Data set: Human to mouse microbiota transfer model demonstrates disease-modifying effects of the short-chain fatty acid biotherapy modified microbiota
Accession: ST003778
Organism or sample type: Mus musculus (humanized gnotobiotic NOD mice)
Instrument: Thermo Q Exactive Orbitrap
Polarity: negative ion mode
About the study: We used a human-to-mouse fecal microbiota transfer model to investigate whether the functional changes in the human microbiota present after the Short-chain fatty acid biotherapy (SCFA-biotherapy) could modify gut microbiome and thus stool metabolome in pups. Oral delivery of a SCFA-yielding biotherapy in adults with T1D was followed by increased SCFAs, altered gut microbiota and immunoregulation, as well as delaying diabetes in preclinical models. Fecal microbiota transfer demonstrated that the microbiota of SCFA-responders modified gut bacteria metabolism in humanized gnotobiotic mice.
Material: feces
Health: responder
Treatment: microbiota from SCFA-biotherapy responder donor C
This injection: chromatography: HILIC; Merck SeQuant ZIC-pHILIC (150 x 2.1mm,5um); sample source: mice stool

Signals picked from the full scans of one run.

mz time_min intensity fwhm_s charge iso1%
324.1176 13.63 5.1e5 20 - -
94.9805 13.64 2.0e6 5 - -
252.0626 13.64 1.5e6 26 - -
267.0723 13.64 9.2e5 87 - -
294.0084 13.64 6.7e5 18 - -
362.1340 13.64 5.1e5 17 - -
318.0653 13.64 4.3e5 20 - -
377.1199 13.64 4.0e5 17 - -
204.0876 13.64 3.1e5 27 - -
301.1042 13.66 2.7e6 26 - -
125.5275 13.66 3.7e5 17 - -
154.0183 13.67 7.1e5 17 - -
107.0487 13.67 3.8e5 16 - -
179.0712 13.67 3.1e5 17 - -
267.0506 13.69 4.2e5 27 - -
123.0756 13.70 1.8e6 17 - -
228.0366 13.70 1.7e6 19 - -
212.0564 13.72 1.5e6 38 1 12
160.0615 13.72 4.7e5 43 - -
358.0552 13.72 4.4e5 19 - -
215.0325 13.72 3.7e5 21 - -
148.0615 13.72 3.1e5 20 - -
186.5747 13.72 3.0e5 19 - -
266.0690 13.72 3.0e5 24 - -
355.1135 13.73 7.9e5 14 1 21
333.1310 13.73 6.1e5 11 - -
189.0475 13.73 5.8e5 18 - -
206.0415 13.73 3.7e5 14 - -
123.0692 13.73 3.1e5 14 - -
224.0563 13.75 2.8e6 48 - -
250.0450 13.75 8.4e5 16 - -
374.1564 13.75 7.8e5 20 - -
346.0555 13.75 6.6e5 14 - -
238.0830 13.75 5.0e5 25 - -
219.0873 13.75 4.5e5 21 - -
222.0195 13.75 3.7e5 17 - -
272.0890 13.76 1.7e6 25 - -
94.0294 13.76 4.9e5 42 - -
1073.3386 13.76 4.6e5 19 - -
456.1728 13.76 4.0e5 22 - -
266.0280 13.76 4.0e5 17 - -
130.0508 13.76 3.6e5 17 - -
286.1049 13.78 1.3e6 25 - -
147.0298 13.78 4.3e5 41 - -
459.1725 13.78 3.4e5 25 - -
345.1057 13.78 3.2e5 28 - -
205.0351 13.79 1.8e6 17 - -
263.0600 13.79 1.0e6 54 - -
211.0011 13.79 4.0e5 14 - -
197.0124 13.79 3.8e5 19 - -
135.0450 13.79 3.3e5 30 - -
487.1835 13.79 3.3e5 15 - -
203.1035 13.81 9.6e5 16 - -
258.0732 13.81 9.4e5 17 - -
280.1044 13.81 7.5e5 34 - -
232.0824 13.81 7.2e5 79 - -
225.0599 13.81 3.5e5 41 - -
174.0407 13.81 3.3e5 21 - -
206.0667 13.82 4.2e5 14 - -
239.1147 13.84 1.2e6 15 - -
296.0767 13.84 8.2e5 21 - -
315.0948 13.84 4.7e5 18 - -
343.0606 13.84 4.4e5 17 - -
409.1344 13.84 3.7e5 21 - -
271.0816 13.84 3.2e5 46 - -
602.1869 13.85 3.4e5 16 - -
182.0570 13.87 4.4e5 22 - -
258.0614 13.89 2.0e6 34 1 12
275.0887 13.89 8.2e5 41 1 14
371.1208 13.89 5.4e5 57 - -
152.0352 13.89 4.2e5 22 - -
270.1094 13.90 1.8e6 16 1 12
327.1161 13.90 6.4e5 19 - -
310.0928 13.90 5.8e5 25 - -
225.0403 13.90 4.2e5 18 - -
516.1005 13.90 3.0e5 23 - -
415.1802 13.92 5.3e5 22 - -
360.1227 13.92 4.6e5 14 - -
274.0811 13.92 3.5e5 14 - -
350.1579 13.95 5.7e5 17 - -
181.0716 13.96 1.5e6 19 - -
224.0675 13.98 1.0e6 16 - -
405.1507 13.98 5.2e5 26 - -
371.1573 13.98 5.2e5 27 - -
152.0640 13.98 4.1e5 14 - -
668.2082 13.99 3.6e5 16 - -
273.0735 14.02 3.8e5 29 - -
88.0402 14.02 3.4e5 16 - -
394.1241 14.02 3.1e5 22 - -
305.0867 14.04 1.7e6 35 - -
414.1987 14.04 6.7e5 16 - -
173.0453 14.04 5.9e5 52 - -
341.1346 14.04 3.4e5 29 - -
292.1042 14.04 3.1e5 44 - -
176.0563 14.07 1.1e6 20 - -
227.1037 14.08 3.9e5 68 - -
313.0561 14.10 3.4e5 18 - -
210.0772 14.10 3.2e5 31 - -
247.1297 14.11 7.0e5 16 - -
333.0280 14.11 6.9e5 19 - -
202.0355 14.11 6.8e5 34 - -
222.0982 14.11 5.3e5 24 - -
396.1402 14.11 3.1e5 18 - -
181.0287 14.13 5.2e5 26 - -
385.0926 14.14 2.3e6 20 1 23
146.0610 14.14 7.4e5 19 - -
472.1585 14.14 5.4e5 16 1 26
251.1398 14.14 3.2e5 16 - -
267.0984 14.16 2.9e6 14 1 23
90.9712 14.16 1.1e6 70 - -
190.0508 14.16 9.9e5 22 - -
294.0833 14.16 5.3e5 28 - -
217.1191 14.16 5.1e5 16 - -
289.0809 14.16 3.9e5 14 - -
231.0983 14.17 2.0e6 19 - -
223.1087 14.17 2.0e6 14 1 14
335.1458 14.17 8.4e5 17 - -
295.1296 14.17 5.3e5 16 - -
209.0663 14.17 5.3e5 36 - -
264.0537 14.17 4.1e5 15 - -
261.1090 14.19 1.1e6 26 1 16
161.9991 14.19 3.3e5 17 - -
288.1203 14.21 1.4e6 17 1 15
281.1256 14.21 8.9e5 17 - -
202.0831 14.21 3.3e5 16 - -
800.2492 14.24 4.7e5 21 2 68
524.1730 14.24 3.4e5 31 - -
314.0863 14.25 7.3e5 21 - -
311.1225 14.25 4.9e5 16 - -
345.1053 14.25 4.3e5 14 - -
259.0570 14.25 4.1e5 16 - -
329.0300 14.27 1.4e6 14 1 11
164.0114 14.27 6.4e5 15 - -
215.0670 14.27 4.0e5 39 - -
424.1835 14.27 3.0e5 15 - -
207.9919 14.28 1.9e6 19 - -
344.0053 14.28 7.5e5 15 - -
509.0926 14.28 6.9e5 21 1 26
157.0140 14.28 6.2e5 34 - -
269.1141 14.30 1.6e6 19 - -
316.1152 14.30 8.4e5 47 - -
245.0428 14.30 8.0e5 15 1 17
319.1145 14.30 7.5e5 22 - -
360.1410 14.30 5.9e5 23 - -
203.0560 14.30 5.9e5 37 - -
377.1676 14.30 3.6e5 15 - -
275.0538 14.31 4.4e5 15 - -
487.3050 14.33 1.6e6 30 1 31
218.0668 14.34 2.1e6 47 - -
250.0929 14.34 6.5e5 18 - -
274.1283 14.34 5.6e5 16 - -
866.2713 14.34 5.4e5 16 2 64
490.1689 14.34 4.4e5 14 - -
289.0506 14.34 4.0e5 16 - -
237.1243 14.34 3.9e5 15 - -
285.1118 14.36 4.0e5 16 - -
332.1103 14.36 3.1e5 23 - -
98.9667 14.37 1.2e6 15 - -
331.0782 14.37 3.7e5 15 - -
329.1031 14.39 2.4e6 24 1 18
328.0899 14.39 1.4e6 17 - -
289.0691 14.39 7.8e5 13 - -
332.1458 14.39 7.4e5 17 - -
250.0389 14.39 7.0e5 20 - -
392.1934 14.39 6.9e5 18 - -
131.0459 14.39 5.1e5 16 - -
485.1502 14.39 4.7e5 46 - -
164.0477 14.39 4.3e5 20 - -
162.0770 14.39 3.8e5 19 - -
368.1567 14.39 3.1e5 24 - -
94.9805 14.40 2.4e6 44 - -
230.0667 14.40 2.3e6 56 - -
170.0458 14.40 7.4e5 19 - -
239.0771 14.40 5.4e5 50 - -
301.0676 14.40 4.3e5 13 - -
188.0386 14.40 4.2e5 15 - -
401.1279 14.40 3.7e5 16 - -
471.1832 14.40 3.3e5 22 - -
253.0931 14.42 4.5e5 17 - -
85.0292 14.42 3.5e5 17 - -
178.0720 14.42 3.1e5 39 - -
167.0348 14.42 3.1e5 17 - -
196.0283 14.43 1.9e6 24 - -
206.0568 14.43 9.9e5 34 - -
254.0783 14.43 4.3e5 15 - -
94.9804 14.45 2.5e6 14 - -
201.1242 14.45 4.0e5 18 - -
144.0665 14.46 1.5e6 24 - -
320.0443 14.46 6.6e5 26 - -
285.0848 14.46 5.8e5 15 - -
218.0325 14.46 5.3e5 17 - -
932.2906 14.46 4.7e5 19 2 79
171.0296 14.46 4.0e5 26 - -
182.0569 14.46 3.9e5 17 - -
382.1974 14.46 3.4e5 26 - -
343.1258 14.46 3.2e5 40 - -
389.0728 14.48 1.1e6 18 - -
174.0770 14.48 5.8e5 41 - -
145.0504 14.48 5.2e5 58 - -
470.1427 14.48 5.0e5 16 - -
